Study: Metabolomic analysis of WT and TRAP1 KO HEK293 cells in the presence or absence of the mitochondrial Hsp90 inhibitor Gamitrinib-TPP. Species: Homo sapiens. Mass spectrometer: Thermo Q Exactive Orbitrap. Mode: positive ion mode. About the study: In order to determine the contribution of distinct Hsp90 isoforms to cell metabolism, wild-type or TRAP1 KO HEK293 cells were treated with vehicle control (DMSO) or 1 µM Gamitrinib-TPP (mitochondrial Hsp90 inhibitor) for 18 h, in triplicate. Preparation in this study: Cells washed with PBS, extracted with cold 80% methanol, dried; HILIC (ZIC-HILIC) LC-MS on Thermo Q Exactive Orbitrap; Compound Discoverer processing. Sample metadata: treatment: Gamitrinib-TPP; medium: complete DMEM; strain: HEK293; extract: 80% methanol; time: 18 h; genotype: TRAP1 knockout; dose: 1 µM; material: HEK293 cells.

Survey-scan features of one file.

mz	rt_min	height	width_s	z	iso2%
230.113	7.52	2.2e4	9	-	-
444.894	7.52	1.5e4	10	-	-
155.054	7.54	1.1e5	19	-	-
176.029	7.54	8.3e4	13	-	-
132.066	7.54	3.1e4	10	-	-
350.121	7.54	1.8e4	9	-	-
226.073	7.54	1.7e4	13	-	-
94.045	7.54	1.6e4	30	-	-
104.107	7.54	1.5e4	18	-	-
389.150	7.57	6.0e4	16	1	-
232.032	7.57	2.9e4	38	-	-
205.056	7.57	1.9e4	11	-	-
231.084	7.57	1.7e4	13	-	-
236.021	7.57	1.6e4	13	-	-
211.996	7.59	4.2e4	14	-	-
180.077	7.59	4.1e4	14	-	-
188.128	7.59	4.0e4	35	-	-
292.044	7.59	2.7e4	28	-	-
118.123	7.59	2.1e4	38	-	-
244.191	7.59	2.1e4	10	-	-
140.057	7.59	1.7e4	18	-	-
364.033	7.59	1.7e4	14	-	-
159.169	7.59	1.5e4	14	-	-
395.410	7.59	1.5e4	8	-	-
133.099	7.61	2.2e5	9	-	-
132.094	7.61	1.6e5	10	-	-
261.043	7.61	5.4e4	16	-	-
132.086	7.61	5.4e4	5	-	-
207.081	7.61	3.4e4	9	-	-
383.146	7.61	2.6e4	13	-	-
153.066	7.61	1.7e4	8	-	-
244.119	7.61	1.4e4	9	-	-
255.119	7.63	2.2e5	16	-	-
329.142	7.63	1.6e5	13	1	-
258.068	7.63	1.5e5	20	-	-
216.058	7.63	1.3e5	19	-	-
271.096	7.63	1.3e5	14	-	-
301.150	7.63	1.1e5	14	1	-
364.151	7.63	1.1e5	11	1	-
342.170	7.63	1.1e5	11	1	-
132.110	7.63	1.0e5	13	-	-
132.118	7.63	7.7e4	8	-	-
438.242	7.63	6.3e4	11	-	-
348.174	7.63	5.7e4	14	-	-
217.092	7.63	5.4e4	14	-	-
345.186	7.63	5.2e4	13	-	-
416.260	7.63	5.0e4	11	-	-
460.224	7.63	4.6e4	13	-	-
282.030	7.63	3.7e4	18	-	-
187.058	7.63	3.4e4	19	-	-
257.116	7.63	3.3e4	16	-	-
361.164	7.63	3.2e4	10	-	-
194.085	7.63	3.1e4	22	-	-
135.110	7.63	2.7e4	15	-	-
174.132	7.63	2.6e4	8	-	-
251.068	7.63	2.3e4	16	-	-
252.102	7.63	2.1e4	11	-	-
219.134	7.63	2.1e4	13	-	-
487.130	7.63	2.0e4	6	-	-
322.022	7.63	1.9e4	10	-	-
274.017	7.63	1.6e4	13	-	-
129.128	7.63	1.5e4	24	-	-
277.101	7.65	1.7e5	39	1	-
293.078	7.65	1.5e5	20	1	-
214.091	7.65	5.2e4	45	-	-
152.070	7.65	4.6e4	20	-	-
476.201	7.65	3.9e4	9	-	-
367.169	7.65	3.7e4	14	-	-
298.061	7.65	3.2e4	18	-	-
475.986	7.65	2.7e4	18	-	-
542.227	7.65	2.3e4	10	-	-
471.154	7.65	2.3e4	13	-	-
274.043	7.65	2.3e4	13	-	-
173.165	7.65	1.8e4	64	-	-
139.027	7.65	1.6e4	27	-	-
132.109	7.67	1.7e5	16	-	-
248.149	7.67	1.6e5	14	-	-
405.128	7.67	5.5e4	14	-	-
234.024	7.67	5.0e4	19	-	-
250.051	7.67	3.7e4	16	-	-
326.192	7.67	3.3e4	13	-	-
432.238	7.67	2.9e4	13	-	-
235.080	7.67	1.9e4	6	-	-
190.097	7.67	1.7e4	53	-	-
529.091	7.67	1.6e4	8	-	-
134.102	7.67	1.6e4	13	-	-
271.002	7.67	1.5e4	8	-	-
146.081	7.69	1.1e5	14	-	-
168.063	7.69	7.4e4	13	-	-
236.074	7.69	5.8e4	19	-	-
256.120	7.69	2.9e4	18	-	-
127.050	7.69	2.7e4	94	-	-
454.004	7.69	2.4e4	14	-	-
259.072	7.69	1.8e4	13	-	-
115.075	7.69	1.8e4	33	-	-
147.998	7.69	1.8e4	71	-	-
105.996	7.69	1.8e4	40	-	-
230.070	7.69	1.7e4	10	-	-
296.053	7.69	1.6e4	16	-	-
274.113	7.69	1.6e4	13	-	-
227.139	7.69	1.6e4	52	-	-
343.046	7.69	1.5e4	9	-	-
334.055	7.71	6.4e4	39	-	-
277.023	7.71	3.8e4	13	-	-
400.080	7.71	2.6e4	20	-	-
132.124	7.71	1.8e4	20	-	-
202.144	7.71	1.5e4	35	-	-
142.035	7.71	1.5e4	58	-	-
318.077	7.73	7.6e4	42	-	-
174.124	7.73	4.3e4	17	-	-
174.076	7.73	3.8e4	13	-	-
416.057	7.73	2.1e4	9	-	-
227.029	7.73	2.0e4	10	-	-
82.065	7.73	1.5e4	24	-	-
196.058	7.76	5.7e4	10	-	-
156.065	7.76	4.5e4	16	-	-
276.144	7.76	4.4e4	27	-	-
100.050	7.76	2.3e4	49	-	-
265.177	7.76	1.6e4	53	-	-
242.007	7.76	1.6e4	9	-	-
244.079	7.76	1.4e4	39	-	-
214.064	7.78	6.2e4	17	-	-
140.969	7.78	1.9e4	9	-	-
125.082	7.78	1.7e4	66	-	-
143.107	7.78	1.5e4	12	-	-
150.058	7.80	1.0e5	5	-	-
138.055	7.80	8.9e4	26	-	-
380.868	7.80	1.4e4	12	-	-
134.117	7.82	2.1e4	33	-	-
202.969	7.82	1.5e4	23	-	-
207.124	7.82	1.5e4	44	-	-
250.949	7.82	1.5e4	13	-	-
160.108	7.84	8.1e4	16	-	-
329.006	7.84	6.3e4	17	-	-
86.024	7.84	3.4e4	51	-	-
296.918	7.84	1.7e4	12	-	-
286.942	7.84	1.6e4	18	-	-
204.087	7.84	1.5e4	20	-	-
247.004	7.87	1.6e5	17	1	12
350.121	7.87	9.8e4	16	1	-
372.103	7.87	3.4e4	13	-	-
304.008	7.87	2.4e4	21	-	-
207.028	7.87	1.7e4	17	-	-
213.931	7.87	1.5e4	12	-	-
193.143	7.87	1.4e4	51	-	-
179.994	7.89	4.1e4	52	-	-
147.959	7.89	1.8e4	16	-	-
178.086	7.91	2.0e5	14	1	-
325.047	7.91	2.0e4	14	-	-
205.106	7.91	2.0e4	14	-	-
307.019	7.93	1.7e4	12	-	-
146.060	7.95	9.2e4	17	-	-
309.069	7.95	3.5e4	12	-	-
287.087	7.95	2.6e4	17	-	-
391.072	7.95	1.7e4	7	-	-
186.112	7.97	6.3e4	18	-	-
265.035	7.97	5.4e4	14	-	-
222.112	7.97	4.8e4	20	-	-
331.064	7.97	4.6e4	17	-	-
336.033	7.97	4.4e4	16	-	-
144.081	7.97	4.3e4	18	-	-
221.092	7.97	3.6e4	13	-	-
334.038	7.97	2.6e4	16	-	-
398.099	7.97	1.7e4	12	-	-
355.025	7.97	1.5e4	14	-	-
170.117	8.00	6.5e4	18	-	-
218.092	8.00	2.7e4	16	-	-
130.065	8.00	2.6e4	18	-	-
206.095	8.00	2.3e4	14	-	-
414.077	8.00	2.3e4	8	-	-
366.073	8.00	2.0e4	10	-	-
157.076	8.00	2.0e4	10	-	-
475.132	8.00	1.7e4	8	-	-
350.096	8.00	1.4e4	12	-	-
316.136	8.02	8.6e4	17	-	-
311.034	8.02	6.5e4	17	-	-
289.053	8.02	5.6e4	17	-	-
206.040	8.02	5.0e4	14	-	-
420.094	8.02	3.8e4	13	-	-
338.118	8.02	3.3e4	22	-	-
170.060	8.02	3.3e4	14	-	-
299.986	8.02	2.8e4	16	-	-
303.065	8.02	2.8e4	18	-	-
295.057	8.02	2.4e4	16	-	-
327.008	8.02	1.7e4	85	-	-
321.079	8.02	1.6e4	9	-	-
133.086	8.02	1.5e4	47	-	-
390.348	8.02	1.5e4	50	-	-
243.053	8.02	1.5e4	8	-	-
276.025	8.04	9.5e4	16	-	-
132.081	8.04	4.1e4	16	-	-
270.058	8.04	3.4e4	16	-	-
343.060	8.04	3.3e4	10	-	-
248.026	8.04	2.0e4	14	-	-
209.996	8.06	4.1e4	16	-	-
365.055	8.06	4.1e4	10	-	-
148.043	8.06	3.9e4	14	-	-
152.071	8.06	3.8e4	33	-	-
359.038	8.06	3.5e4	10	-	-
279.000	8.06	3.2e4	16	-	-
366.044	8.06	2.4e4	13	-	-
226.048	8.06	2.3e4	72	-	-
270.009	8.06	2.3e4	14	-	-
316.018	8.06	1.9e4	16	-	-
291.999	8.06	1.8e4	12	-	-
273.075	8.06	1.6e4	10	-	-
337.056	8.06	1.5e4	9	-	-
204.134	8.08	1.3e5	17	-	-
254.031	8.08	1.1e5	17	1	21
234.015	8.08	8.8e4	17	-	-
232.049	8.08	8.6e4	16	-	-
352.011	8.08	4.2e4	16	-	-
176.029	8.08	2.4e4	19	-	-
249.988	8.08	2.4e4	15	-	-
310.000	8.08	1.6e4	15	-	-
425.063	8.08	1.6e4	8	-	-
201.123	8.08	1.5e4	12	-	-
251.980	8.10	3.2e4	17	-	-
203.103	8.12	2.9e4	13	-	-
164.107	8.12	1.6e4	57	-	-
150.977	8.15	4.3e4	18	-	-
334.964	8.15	3.6e4	16	-	-
174.995	8.15	2.3e4	18	-	-
218.936	8.15	1.9e4	14	-	-
240.967	8.15	1.6e4	18	-	-
256.998	8.15	1.6e4	14	-	-
148.060	8.15	1.5e4	10	-	-
168.065	8.15	1.4e4	34	-	-
252.016	8.17	6.2e4	18	-	-
199.001	8.19	8.3e4	5	-	-
200.997	8.19	3.1e4	9	-	-
323.002	8.19	2.1e4	18	-	-
236.038	8.21	1.6e5	21	1	15
292.992	8.21	6.7e4	18	-	-
217.006	8.21	5.6e4	16	-	-
307.025	8.21	5.1e4	13	-	-
195.011	8.21	2.6e4	18	-	-
156.985	8.21	2.2e4	19	-	-
374.994	8.21	2.0e4	17	-	-
316.953	8.21	1.8e4	14	-	-
389.028	8.21	1.8e4	13	-	-
250.981	8.21	1.6e4	17	-	-
277.014	8.23	9.1e4	21	1	15
317.007	8.23	1.5e4	19	-	-
166.072	8.25	8.4e4	26	-	-
359.017	8.25	3.2e4	17	-	-
235.004	8.25	2.5e4	12	-	-
353.000	8.28	1.7e4	10	-	-
304.899	8.30	2.6e4	26	-	-
237.979	8.30	1.9e4	56	-	-
148.993	8.32	7.8e4	31	-	-
226.988	8.32	3.4e4	29	-	-
278.955	8.32	2.5e4	16	-	-
192.024	8.32	2.0e4	13	-	-
250.949	8.32	1.9e4	20	-	-
404.913	8.32	1.8e4	21	-	-
186.912	8.32	1.6e4	18	-	-
238.937	8.32	1.4e4	12	-	-
263.032	8.32	1.4e4	13	-	-
144.927	8.34	2.1e5	50	-	-
148.097	8.34	1.1e5	22	-	-
244.932	8.34	4.7e4	31	-	-
304.008	8.34	3.2e4	15	-	-
321.913	8.34	2.9e4	47	-	-
225.029	8.34	2.9e4	29	-	-
286.943	8.34	2.5e4	18	-	-
278.903	8.34	2.2e4	52	-	-
444.894	8.34	2.0e4	46	-	-
224.979	8.34	2.0e4	21	-	-
209.052	8.34	1.6e4	21	-	-
288.030	8.34	1.6e4	11	-	-
292.959	8.34	1.5e4	12	-	-
221.021	8.34	1.4e4	14	-	-
247.004	8.36	2.1e5	15	1	15
262.982	8.36	1.7e5	17	1	-
186.995	8.36	1.2e5	27	-	-
322.910	8.36	1.0e5	66	1	-
189.970	8.36	5.1e4	18	-	-
344.984	8.36	4.3e4	18	-	-
184.920	8.36	3.5e4	22	-	-
220.971	8.36	3.3e4	18	-	-
265.956	8.36	2.5e4	13	-	-
296.918	8.36	2.0e4	18	-	-
238.987	8.36	1.9e4	20	-	-
202.969	8.36	1.8e4	20	-	-
344.892	8.36	1.8e4	17	-	-
426.987	8.36	1.8e4	12	-	-
274.910	8.36	1.6e4	11	-	-
316.080	8.36	1.6e4	50	-	-
268.998	8.36	1.6e4	11	-	-
407.887	8.36	1.4e4	18	-	-
380.868	8.36	1.4e4	21	-	-
206.027	8.39	1.8e5	24	1	16
168.946	8.39	1.1e5	22	-	-
329.006	8.39	7.4e4	13	1	15
234.918	8.39	4.1e4	18	-	-
302.974	8.39	3.6e4	16	-	-
147.959	8.39	3.3e4	20	-	-
123.941	8.39	3.0e4	26	-	-
213.931	8.39	2.8e4	16	-	-
338.884	8.39	2.6e4	27	-	-
286.996	8.39	2.4e4	12	-	-
173.078	8.39	2.2e4	20	-	-
229.962	8.39	2.0e4	22	-	-
146.926	8.39	2.0e4	21	-	-
266.006	8.39	1.9e4	16	-	-
270.965	8.39	1.8e4	12	-	-
250.892	8.39	1.7e4	16	-	-
204.994	8.39	1.7e4	55	-	-
411.010	8.39	1.7e4	9	-	-
165.925	8.39	1.6e4	24	-	-
224.128	8.41	1.2e5	17	-	-
160.901	8.41	2.9e4	26	-	-
160.133	8.41	2.7e4	15	-	-
210.957	8.43	3.6e4	66	-	-
240.109	8.43	2.7e4	19	-	-
204.123	8.45	2.3e5	5	-	-
218.139	8.45	1.8e5	5	-	-
182.032	8.45	1.4e5	179	-	-
220.118	8.45	5.0e4	5	-	-
164.930	8.45	2.2e4	50	-	-
192.944	8.45	1.8e4	24	-	-
304.061	8.48	7.3e4	13	-	-
402.042	8.48	1.9e4	5	-	-
278.029	8.48	1.7e4	9	-	-
228.098	8.48	1.6e4	21	-	-
188.054	8.50	1.1e5	14	-	-
118.081	8.50	9.0e4	8	-	-
202.043	8.50	6.7e4	10	-	-
320.039	8.50	5.3e4	10	-	-
220.009	8.50	2.1e4	7	-	-
268.014	8.50	1.7e4	8	-	-
241.103	8.52	1.2e5	14	-	-
263.085	8.52	1.2e5	12	1	17
279.063	8.52	1.0e5	10	-	-
118.091	8.52	9.3e4	14	-	-
244.053	8.52	7.5e4	10	-	-
166.107	8.52	5.1e4	19	-	-
247.027	8.52	4.7e4	9	-	-
118.093	8.52	4.7e4	14	-	-
217.118	8.52	3.1e4	17	-	-
301.111	8.52	2.8e4	6	-	-
314.138	8.52	2.7e4	8	-	-
361.119	8.52	2.4e4	9	-	-
336.120	8.52	2.1e4	5	-	-
377.096	8.52	1.9e4	5	-	-
98.071	8.52	1.9e4	23	-	-
320.143	8.52	1.8e4	6	-	-
153.065	8.52	1.8e4	92	-	-
359.104	8.52	1.7e4	6	-	-
107.967	8.54	1.3e5	32	-	-
187.108	8.54	1.1e5	14	-	-
262.091	8.54	5.9e4	11	-	-
257.081	8.54	5.7e4	13	-	-
299.095	8.54	5.7e4	9	-	-
200.027	8.54	5.2e4	10	-	-
242.037	8.54	5.2e4	9	-	-
277.047	8.54	5.0e4	13	-	-
198.087	8.54	4.8e4	15	-	-
178.024	8.54	4.0e4	14	-	-
245.012	8.54	4.0e4	10	-	-
261.069	8.54	3.8e4	23	-	-
334.104	8.54	3.0e4	10	-	-
394.180	8.54	2.7e4	6	-	-
337.122	8.54	2.6e4	8	-	-
375.081	8.54	2.5e4	6	-	-
217.993	8.54	2.5e4	6	-	-
315.140	8.54	2.4e4	10	-	-
302.046	8.54	1.8e4	9	-	-
194.118	8.56	1.8e5	269	-	-
297.079	8.56	4.7e4	10	-	-
313.074	8.56	4.6e4	9	-	-
246.108	8.56	2.7e4	15	-	-
244.079	8.56	2.7e4	10	-	-
353.099	8.56	2.7e4	9	-	-
296.145	8.56	2.5e4	6	-	-
317.155	8.56	2.0e4	9	-	-
430.141	8.56	1.9e4	6	-	-
154.086	8.56	1.8e4	89	-	-
318.023	8.56	1.8e4	8	-	-
312.123	8.58	5.7e4	10	-	-
96.081	8.58	4.0e4	15	-	-
348.084	8.58	3.5e4	9	-	-
396.036	8.58	3.4e4	7	-	-
369.017	8.58	2.3e4	5	-	-
392.164	8.58	2.3e4	10	-	-
112.087	8.58	2.2e4	17	-	-
408.159	8.58	2.1e4	5	-	-
115.050	8.58	1.9e4	49	-	-
322.055	8.58	1.9e4	5	-	-
102.066	8.58	1.5e4	57	-	-
311.059	8.60	2.1e5	16	1	-
239.087	8.60	1.3e5	16	-	-
116.064	8.60	1.2e5	18	-	-
186.087	8.60	1.2e5	14	1	-
159.113	8.60	1.1e5	14	-	-
184.045	8.60	5.4e4	130	-	-
426.121	8.60	4.8e4	10	-	-
422.120	8.60	4.7e4	10	-	-
306.081	8.60	4.4e4	8	-	-
